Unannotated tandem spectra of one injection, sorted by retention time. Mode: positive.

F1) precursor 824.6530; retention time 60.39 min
184.0250, 0.326
683.6788, 1.000
764.6910, 0.142
765.6334, 0.132

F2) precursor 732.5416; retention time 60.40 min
184.0290, 0.703
364.2780, 0.049
365.2711, 0.076
366.2637, 0.044
392.3033, 0.065
393.3214, 0.109
394.3377, 0.070
591.6636, 1.000
714.7926, 0.063

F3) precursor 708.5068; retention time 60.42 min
184.0724, 0.309
185.0761, 0.070
186.0765, 0.033
439.2018, 0.042
495.2637, 0.611
551.3261, 1.000
607.3885, 0.670
663.4499, 0.151

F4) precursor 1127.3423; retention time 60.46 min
250.9644, 0.134
267.0042, 0.238
340.9453, 0.277
355.1056, 1.000
429.2306, 0.280
480.3489, 0.122
489.1120, 0.228
498.4689, 0.812
714.2339, 0.113
743.8447, 0.165
781.6449, 0.249
815.2970, 0.162
823.7037, 0.200
831.3901, 0.238
846.9280, 0.187
860.2278, 0.116
861.1943, 0.139
891.1688, 0.107
939.9323, 0.136
956.7906, 0.237
996.1219, 0.160
998.0511, 0.174
1068.9617, 0.509
1069.7225, 0.187
1088.2148, 0.274
1091.9764, 0.112
1109.9742, 0.216
1110.9740, 0.491

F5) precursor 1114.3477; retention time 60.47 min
237.1523, 0.065
264.9306, 0.061
267.0023, 0.123
281.0552, 0.245
282.1764, 0.190
285.0356, 0.072
341.0551, 0.173
342.0766, 0.147
355.1292, 1.000
356.1618, 0.370
356.9145, 0.071
371.2240, 0.178
372.1516, 0.079
429.1125, 0.630
430.1920, 0.605
445.2349, 0.119
446.3531, 0.133
503.1950, 0.397
504.2451, 0.516
519.1553, 0.152
577.2495, 0.091
578.1636, 0.168
1038.2003, 0.593
1052.3972, 0.194
1069.0103, 0.072
1069.8375, 0.460
1070.7775, 0.160
1097.1310, 0.084

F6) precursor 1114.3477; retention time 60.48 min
281.1125, 0.098
325.0527, 0.042
341.0892, 0.059
355.0635, 0.339
371.1985, 0.039
429.1108, 0.168
445.1733, 0.051
503.1225, 0.139
577.1226, 0.037
1037.2402, 0.086
1051.3741, 0.115
1068.6919, 1.000
1069.7338, 0.202

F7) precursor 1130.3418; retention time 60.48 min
267.0346, 0.205
281.0851, 0.179
325.1536, 0.338
341.0655, 0.428
342.0823, 0.349
356.0637, 0.173
377.3967, 0.151
429.2738, 0.146
431.2553, 0.168
497.8878, 0.321
499.4608, 0.307
503.3250, 1.000
507.4183, 0.151
520.4725, 0.146
699.0441, 0.377
758.5697, 0.188
835.9529, 0.190
846.8715, 0.360
935.7158, 0.252
968.9962, 0.182
988.7452, 0.187
1052.2059, 0.183
1071.1584, 0.246
1087.0984, 0.260
1098.7346, 0.194
1100.6477, 0.484
1111.3136, 0.145
1112.9192, 0.359

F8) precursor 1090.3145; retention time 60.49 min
250.9917, 0.040
268.1988, 0.057
269.0603, 0.038
281.0866, 0.061
281.8998, 0.038
282.9870, 0.048
285.0058, 0.037
341.0538, 0.055
355.1507, 0.137
356.1599, 0.091
357.1182, 0.098
359.0861, 0.043
429.2559, 0.088
430.1543, 0.058
431.2397, 0.063
432.1497, 0.081
433.1685, 0.086
503.2838, 0.049
504.2482, 0.061
505.2354, 0.062
506.1916, 0.047
507.2082, 0.033
1025.3354, 0.048
1039.2461, 0.042
1040.6075, 0.220
1041.3466, 1.000
1054.6603, 0.075
1055.4310, 0.201

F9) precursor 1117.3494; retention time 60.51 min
250.9866, 0.242
265.0031, 0.186
267.1974, 0.193
268.0587, 0.124
281.1310, 0.379
282.0242, 0.153
283.0979, 0.202
341.0155, 0.309
343.0743, 0.155
355.1412, 1.000
356.1452, 0.932
357.1984, 0.659
358.1489, 0.233
371.2457, 0.264
372.1731, 0.134
429.1736, 0.342
430.1661, 0.627
431.2924, 0.178
446.2457, 0.132
503.1264, 0.458
504.2162, 0.365
505.1469, 0.254
506.0987, 0.232
520.1781, 0.194
579.2612, 0.147
1040.4182, 0.434
1054.5015, 0.333
1071.9493, 0.189

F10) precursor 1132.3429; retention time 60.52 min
311.2818, 0.266
357.3399, 0.454
358.2292, 0.274
497.2835, 0.243
547.5889, 0.384
585.3740, 0.428
597.8225, 0.560
628.7086, 0.870
685.6910, 0.324
686.7261, 0.272
784.9285, 0.272
808.8049, 0.730
825.5674, 0.228
862.2489, 0.238
942.9393, 0.384
946.9397, 0.260
961.7827, 0.610
969.7754, 0.450
970.9639, 0.961
983.9954, 0.402
995.6586, 0.279
1001.7799, 1.000
1004.9518, 0.394
1029.3179, 0.641
1072.0348, 0.398
1087.0387, 0.308
1097.4711, 0.395
1114.4316, 0.678

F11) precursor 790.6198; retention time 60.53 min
184.0315, 1.000
185.0131, 0.259
185.9914, 0.121
605.6066, 0.832
649.6743, 0.113
747.5453, 0.092
772.8341, 0.092
790.6190, 0.052

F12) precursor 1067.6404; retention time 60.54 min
99.9392, 0.056
787.3264, 0.179
843.3896, 0.918
899.4517, 1.000
955.5139, 0.935
1011.5754, 0.147

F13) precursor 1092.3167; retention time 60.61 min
93.0127, 0.799
114.8674, 0.793
123.8298, 0.750
125.0073, 0.850
131.1307, 0.831
135.1150, 0.951
206.8166, 0.769
213.0456, 0.788
274.1720, 0.834
312.8217, 0.826
329.1151, 0.885
417.2078, 1.000
536.5949, 0.930
914.8127, 0.943
965.3619, 0.912
1061.9368, 0.982

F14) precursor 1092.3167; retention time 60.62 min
1042.8293, 0.507
1043.4724, 1.000
1073.9084, 0.512

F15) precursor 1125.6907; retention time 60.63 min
345.3327, 0.043
444.3532, 0.046
485.4341, 0.056
585.4278, 0.068
635.0859, 0.066
647.6874, 0.046
796.0851, 0.045
835.9530, 0.048
846.9928, 0.099
909.7812, 0.043
914.4642, 0.044
922.1942, 0.040
995.2036, 0.041
1012.5750, 0.055
1039.6080, 0.048
1052.5366, 0.040
1063.7903, 0.041
1065.0404, 0.134
1065.9180, 0.042
1067.2753, 0.082
1067.8759, 1.000
1068.9906, 0.071
1080.9487, 0.172
1082.1304, 0.048
1093.9882, 0.094
1107.2931, 0.309
1107.9738, 0.340
1109.0430, 0.117

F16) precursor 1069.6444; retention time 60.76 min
93.9330, 0.045
787.3279, 0.033
788.3292, 0.118
789.3329, 0.130
843.3903, 0.075
844.3926, 0.466
845.3959, 0.823
899.4540, 0.038
900.4535, 0.401
901.4582, 1.000
956.5181, 0.228
957.5211, 0.958
1013.5818, 0.160

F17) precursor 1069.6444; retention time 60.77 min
956.6648, 0.055
957.6196, 0.174
1012.7253, 0.159
1013.6379, 1.000
1014.4480, 0.043

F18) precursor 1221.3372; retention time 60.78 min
282.0206, 0.305
326.9697, 0.435
495.3514, 0.404
587.4356, 0.498
606.6452, 0.638
645.5528, 0.295
780.9049, 0.348
788.2010, 0.438
827.7965, 0.382
835.9707, 0.326
836.7407, 0.334
848.7236, 0.278
907.8217, 0.780
965.8029, 0.550
966.5721, 0.543
968.0767, 0.353
970.0238, 0.920
979.8009, 0.481
1011.4033, 0.626
1021.1666, 0.391
1027.0487, 0.718
1037.9094, 0.558
1091.4056, 1.000
1114.0356, 0.764
1165.6930, 0.457
1178.9117, 0.350
1187.3801, 0.471
1204.4578, 0.958

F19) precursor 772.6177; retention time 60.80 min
183.9979, 1.000
515.4702, 0.037
532.4044, 0.054
631.6411, 0.562
712.5837, 0.032
713.5555, 0.052
729.5370, 0.050
754.6595, 0.056

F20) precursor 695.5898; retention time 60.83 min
242.2092, 0.085
267.1977, 0.073
312.3079, 0.140
331.3083, 0.082
409.3907, 0.204
412.2927, 0.075
417.9991, 0.075
422.4805, 0.084
431.4337, 0.074
537.7219, 0.076
541.4328, 0.105
564.4519, 0.077
571.6243, 0.302
583.4735, 0.110
597.3629, 0.567
599.7960, 0.122
607.7391, 0.095
615.0544, 0.075
632.8332, 0.234
635.4668, 0.110
636.5934, 0.109
639.4362, 0.397
650.6686, 0.379
651.7214, 0.081
661.4407, 0.221
677.5713, 1.000
678.4819, 0.369
679.1464, 0.076

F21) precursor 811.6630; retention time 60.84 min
146.9811, 0.084
184.0723, 1.000
627.5875, 0.129
628.5926, 0.115
751.5808, 0.122
752.5898, 0.117

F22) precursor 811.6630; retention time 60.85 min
184.0275, 0.185
627.6796, 0.064
628.6345, 0.037
630.7168, 0.041
631.7028, 0.038
750.9467, 0.098
751.7075, 1.000
752.6002, 0.462
793.7153, 0.043

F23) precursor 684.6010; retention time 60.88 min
114.8525, 0.032
118.0483, 0.058
129.9231, 0.032
149.0443, 0.206
167.0536, 0.038
192.0635, 0.031
221.0832, 0.492
223.0622, 0.085
225.0420, 0.328
227.9116, 0.031
236.8551, 0.037
239.0944, 0.177
266.2837, 0.074
281.0492, 0.156
285.0080, 0.133
295.1028, 0.047
299.0606, 0.223
341.0163, 0.678
355.0686, 0.911
359.0269, 1.000
400.9840, 0.096
418.9951, 0.048
429.0869, 0.881
475.0028, 0.095
489.7355, 0.037
556.6174, 0.031
645.3790, 0.031

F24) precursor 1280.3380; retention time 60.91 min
282.0077, 0.437
340.8730, 0.308
355.0719, 0.327
356.0866, 0.374
386.0426, 0.233
400.9000, 0.229
429.2097, 0.360
430.1935, 0.325
445.2987, 0.231
489.0478, 0.530
503.4696, 0.523
504.2340, 0.430
519.3364, 0.267
563.3800, 0.685
564.2819, 0.760
580.1466, 0.272
624.0939, 0.471
637.1587, 0.340
686.5895, 0.285
701.5059, 0.236
801.3931, 0.315
827.9792, 0.263
837.7506, 0.309
1207.1682, 0.233
1225.6935, 0.412
1246.4006, 1.000
1251.9155, 0.258
1263.0955, 0.312

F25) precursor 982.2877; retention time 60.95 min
267.0223, 0.058
280.9988, 0.074
282.0161, 0.080
340.9661, 0.208
342.0467, 0.091
355.1131, 0.254
356.1125, 0.177
357.0997, 0.056
371.0655, 0.301
372.1964, 0.168
400.1523, 0.046
415.1896, 0.063
429.2258, 0.144
430.1316, 0.109
433.2310, 1.000
445.1325, 0.175
446.0976, 0.075
503.2757, 0.064
519.2130, 0.047
671.5209, 0.097
835.7842, 0.071
836.8534, 0.398
837.7783, 0.101
923.4741, 0.050
924.7339, 0.051
947.0933, 0.052
964.9170, 0.236
965.8475, 0.250

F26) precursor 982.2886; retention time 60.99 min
267.0113, 0.197
281.1883, 0.379
325.1198, 0.094
341.0503, 0.371
355.1061, 0.617
371.1830, 0.712
415.1587, 0.069
429.2258, 0.535
430.0469, 0.101
445.1968, 0.562
503.1989, 0.143
504.2282, 0.090
505.2032, 0.172
519.1610, 0.187
738.6517, 0.071
776.7037, 0.075
835.8374, 1.000
836.8610, 0.840
852.6917, 0.081
911.8104, 0.079
921.7848, 0.070
923.8239, 0.084
924.9214, 0.097
938.9214, 0.111
951.0179, 0.096
952.4888, 0.101
964.0131, 0.337
964.9565, 0.286

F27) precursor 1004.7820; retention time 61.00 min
341.9446, 0.076
398.3458, 0.069
599.6124, 0.115
623.8546, 0.158
624.6461, 1.000
625.6017, 0.666
626.5551, 0.109
627.5609, 0.123
643.5148, 0.070
661.7616, 0.086
695.4833, 0.169
723.5992, 0.162
739.8773, 0.073
744.8855, 0.071
826.7528, 0.097
829.4294, 0.134
835.4045, 0.077
836.7910, 0.178
879.9645, 0.069
900.7229, 0.073
905.9189, 0.145
914.0525, 0.083
924.0520, 0.116
941.9973, 0.326
944.5946, 0.165
945.7166, 0.113
986.7202, 0.540
987.9899, 0.208

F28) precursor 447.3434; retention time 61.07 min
141.0808, 0.771
149.0480, 0.076
289.0944, 1.000
307.1844, 0.390
431.1342, 0.061

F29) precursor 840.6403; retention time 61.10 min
184.0166, 0.549
655.6556, 1.000
779.7131, 0.043
780.6918, 0.157
781.7211, 0.071
793.6648, 0.032
810.9430, 0.048
821.9751, 0.036
822.8408, 0.041

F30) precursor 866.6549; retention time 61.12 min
184.0219, 1.000
582.4630, 0.034
681.6538, 0.208
784.7362, 0.091
807.7716, 0.062
808.7911, 0.038
848.8470, 0.077

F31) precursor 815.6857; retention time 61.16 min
184.0481, 1.000
185.0139, 0.210
186.0627, 0.046
796.8102, 0.144
797.7932, 0.194

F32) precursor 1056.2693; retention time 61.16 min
222.8971, 0.039
248.9688, 0.083
250.9914, 0.135
264.9980, 0.068
266.9693, 0.280
268.9520, 0.032
281.0179, 0.385
297.0387, 0.031
325.0172, 0.110
327.0608, 0.062
340.9818, 0.579
354.9919, 1.000
371.0503, 0.973
415.0810, 0.043
429.0578, 0.522
445.1044, 0.945
503.1848, 0.245
519.1718, 0.161
595.1962, 0.042
1038.1044, 0.085

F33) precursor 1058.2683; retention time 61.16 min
251.1534, 0.117
267.0431, 0.416
268.0001, 0.158
268.9710, 0.126
281.0887, 0.280
281.9339, 0.128
283.0411, 0.110
297.1267, 0.077
327.0397, 0.108
341.0395, 0.359
342.1055, 0.283
343.0655, 0.188
355.0972, 1.000
356.1012, 0.433
357.1513, 0.447
371.0518, 0.729
372.1538, 0.593
373.1196, 0.208
429.1075, 0.572
430.1573, 0.124
431.1025, 0.301
445.2339, 0.503
446.2086, 0.247
447.1846, 0.376
503.2568, 0.150
505.3319, 0.109
519.2084, 0.169
521.2403, 0.137

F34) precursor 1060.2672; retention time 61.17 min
268.0107, 0.210
268.9880, 0.177
281.0683, 0.184
341.0054, 0.401
342.0020, 0.162
343.0127, 0.312
355.1502, 0.338
356.0455, 0.398
357.2166, 0.649
358.1406, 0.208
359.1042, 0.190
371.1466, 0.685
372.2026, 0.461
373.1917, 1.000
374.1969, 0.216
429.1374, 0.297
430.0929, 0.405
431.0614, 0.529
433.3055, 0.263
445.1120, 0.305
446.3031, 0.230
447.1951, 0.536
448.1470, 0.382
449.1831, 0.202
461.4145, 0.237
520.1812, 0.214
578.5724, 0.241
1042.9216, 0.165

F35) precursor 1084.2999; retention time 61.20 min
250.9272, 0.229
267.0456, 0.156
281.1507, 0.425
282.2366, 0.163
341.0854, 0.587
342.0428, 0.461
355.1507, 0.249
371.1539, 1.000
372.1671, 0.225
429.1369, 0.846
433.3936, 0.212
445.2190, 0.813
446.2503, 0.447
459.3721, 0.191
504.2490, 0.156
518.2507, 0.172
519.4331, 0.133
520.3268, 0.245
667.4345, 0.351
753.5787, 0.155
828.9552, 0.216
845.3820, 0.278
872.6790, 0.127
893.8328, 0.200
897.0881, 0.149
985.7473, 0.317
1049.0411, 0.341
1066.7618, 0.791

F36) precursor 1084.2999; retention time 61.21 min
265.0202, 0.060
267.0030, 0.111
281.1439, 0.553
325.0369, 0.165
340.3978, 0.062
341.0834, 0.446
355.0835, 0.971
356.0727, 0.160
371.1487, 1.000
375.4558, 0.052
429.2432, 0.635
445.2055, 0.979
482.4995, 0.076
501.4940, 0.053
503.4159, 0.251
519.0980, 0.290
600.6526, 0.079
627.7568, 0.158
628.8229, 0.054
667.6373, 0.051
825.9822, 0.119
871.0067, 0.085
960.9199, 0.066
982.0646, 0.089
1025.7649, 0.094
1028.6677, 0.219
1038.9873, 0.071
1066.1748, 0.471

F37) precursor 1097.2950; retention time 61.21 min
393.2784, 0.111
428.1569, 0.042
429.3731, 0.099
463.4834, 0.064
473.4294, 0.149
482.4539, 0.084
515.2222, 0.075
612.8368, 0.049
615.7542, 0.139
757.7839, 0.108
811.8562, 0.144
840.0221, 0.040
856.6260, 0.094
952.7024, 0.076
954.1876, 0.076
999.9636, 0.039
1038.5293, 0.145
1041.6205, 0.086
1053.1578, 0.166
1059.5746, 0.179
1062.0461, 0.032
1063.9071, 0.131
1068.7172, 0.035
1078.8035, 0.163
1080.0486, 1.000

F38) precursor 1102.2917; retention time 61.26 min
355.1247, 0.071
431.1699, 0.057
446.1439, 0.088
487.5122, 0.060
498.4322, 0.293
579.3874, 0.067
603.7515, 0.058
627.7175, 0.067
845.7166, 0.089
918.0400, 0.072
955.8811, 0.093
1021.0206, 0.059
1038.9806, 0.056
1042.1086, 0.112
1044.7277, 0.072
1058.9440, 0.061
1067.6145, 0.165
1068.7374, 0.147
1069.8009, 0.168
1070.6649, 0.085
1079.4692, 1.000
1080.2498, 0.491
1084.0378, 0.304
1085.0706, 0.073
1089.7449, 0.137
1090.8373, 0.156
1091.9233, 0.129
1092.7472, 0.077

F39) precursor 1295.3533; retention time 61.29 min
264.9804, 0.044
341.0071, 0.141
355.1376, 0.196
356.1166, 0.058
429.1408, 0.121
430.2000, 0.083
473.7009, 0.048
503.2731, 0.064
565.0793, 0.058
578.2618, 0.042
683.4824, 0.058
787.8579, 0.050
835.6475, 0.087
839.8345, 0.042
841.9305, 0.070
866.0630, 0.108
878.6296, 0.064
902.9448, 0.051
910.6766, 0.043
1022.4136, 0.048
1090.6249, 0.049
1112.7238, 0.054
1185.3916, 0.067
1221.8901, 0.043
1245.0355, 0.059
1260.6462, 0.582
1261.4299, 1.000
1278.3062, 0.195

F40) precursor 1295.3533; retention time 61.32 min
281.0846, 0.038
295.3618, 0.036
341.0651, 0.115
355.2045, 0.160
371.1356, 0.031
429.2017, 0.118
430.1443, 0.118
503.1781, 0.041
504.2321, 0.113
809.8258, 0.034
840.0758, 0.036
906.5164, 0.041
916.1692, 0.034
938.7581, 0.038
1051.1295, 0.037
1080.1912, 0.041
1207.2798, 0.035
1233.9135, 0.048
1235.1284, 0.032
1243.6930, 0.039
1246.1626, 0.051
1258.8784, 0.117
1259.7980, 0.112
1260.4618, 1.000
1263.0768, 0.047
1277.7968, 0.075

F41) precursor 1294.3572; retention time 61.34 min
324.9327, 0.126
327.0754, 0.064
355.1667, 0.140
371.1086, 0.106
429.0979, 0.104
445.2237, 0.045
503.1588, 0.088
725.3477, 0.038
799.1151, 0.050
962.7964, 0.034
1176.9233, 0.039
1241.2406, 0.055
1242.1473, 0.057
1258.7305, 0.237
1259.3784, 1.000

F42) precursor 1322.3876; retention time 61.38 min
281.0640, 0.372
299.0429, 0.105
325.0480, 0.145
341.0594, 0.434
355.1147, 1.000
415.1744, 0.051
429.1064, 0.562
445.3166, 0.222
503.1598, 0.703
798.8887, 0.111
889.4286, 0.113
1242.0496, 0.067
1243.2911, 0.106
1257.8008, 0.086
1258.7493, 0.550
1259.5208, 0.640

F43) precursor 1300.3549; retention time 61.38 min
95.0376, 0.243
137.9578, 0.249
141.1545, 0.270
148.9086, 0.248
171.8341, 0.259
174.9035, 0.219
296.7414, 0.336
323.8674, 0.244
436.4942, 0.275
449.0055, 0.230
475.5024, 0.276
497.9014, 0.219
734.2080, 0.244
822.9819, 0.314
1097.2892, 0.280
1263.2198, 0.255
1297.9366, 1.000

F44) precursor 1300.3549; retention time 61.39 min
1265.3926, 1.000

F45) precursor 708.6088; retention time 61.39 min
410.3637, 0.041
411.4119, 0.035
436.4435, 0.080
437.4322, 0.051
574.6208, 0.047
575.5583, 0.151
607.4344, 0.043
663.5073, 1.000
664.3831, 0.030
691.6705, 0.119

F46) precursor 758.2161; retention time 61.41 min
147.0649, 0.039
149.0441, 0.658
167.0545, 0.153
184.0722, 0.274
221.0831, 0.409
223.0624, 0.035
225.0417, 0.313
239.0936, 0.213
281.0497, 0.723
285.0082, 0.155
299.0603, 1.000
326.9638, 0.058
341.0162, 0.463
344.9746, 0.217
355.0681, 0.427
359.0268, 0.742
400.9830, 0.035
415.0346, 0.500
429.0865, 0.145
475.0008, 0.059
503.1049, 0.037

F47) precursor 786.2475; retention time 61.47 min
184.0283, 1.000
184.9202, 0.050
429.2050, 0.040
503.1227, 0.093
601.7103, 0.046
602.6808, 0.085
644.7421, 0.348
645.6397, 0.060
667.2229, 0.049
725.7478, 0.090
726.6024, 0.513
727.6331, 0.128
767.8022, 0.101
768.6672, 0.040

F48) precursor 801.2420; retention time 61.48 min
184.0278, 0.648
185.0024, 0.038
536.1855, 0.056
600.5715, 0.031
638.7068, 0.096
659.7164, 1.000
660.6932, 0.786
662.0306, 0.049
676.5330, 0.063
677.8002, 0.054
742.6530, 0.056
757.6937, 0.051
782.7505, 0.198

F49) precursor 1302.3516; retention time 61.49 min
1301.4424, 0.919
1302.4198, 1.000

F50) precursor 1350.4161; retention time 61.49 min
445.3009, 0.158
577.1786, 0.335
646.3450, 0.433
704.5170, 0.312
808.7485, 0.107
837.0107, 0.426
838.7708, 0.478
889.7800, 0.186
930.7001, 0.332
955.6196, 0.245
990.5535, 0.124
1185.6711, 0.189
1204.9209, 0.310
1207.0322, 0.526
1277.4519, 0.102
1292.7965, 0.327
1305.4012, 0.509
1333.4244, 1.000

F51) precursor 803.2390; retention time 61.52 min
184.0346, 1.000
185.0853, 0.068
661.7190, 0.180
662.7236, 0.072
678.7223, 0.066
679.7565, 0.074
743.8182, 0.054
744.7289, 0.111
759.6238, 0.374
760.6697, 0.169
784.8733, 0.035

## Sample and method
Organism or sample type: Mus musculus
Acquired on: LTQ Orbitrap Velos Pro
Study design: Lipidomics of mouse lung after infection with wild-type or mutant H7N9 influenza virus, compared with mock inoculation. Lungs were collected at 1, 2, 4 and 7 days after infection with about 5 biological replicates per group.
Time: 2 days
Material: lung
Method: lipidomics LC-MS/MS positive mode, LTQ Orbitrap Velos Pro
Title: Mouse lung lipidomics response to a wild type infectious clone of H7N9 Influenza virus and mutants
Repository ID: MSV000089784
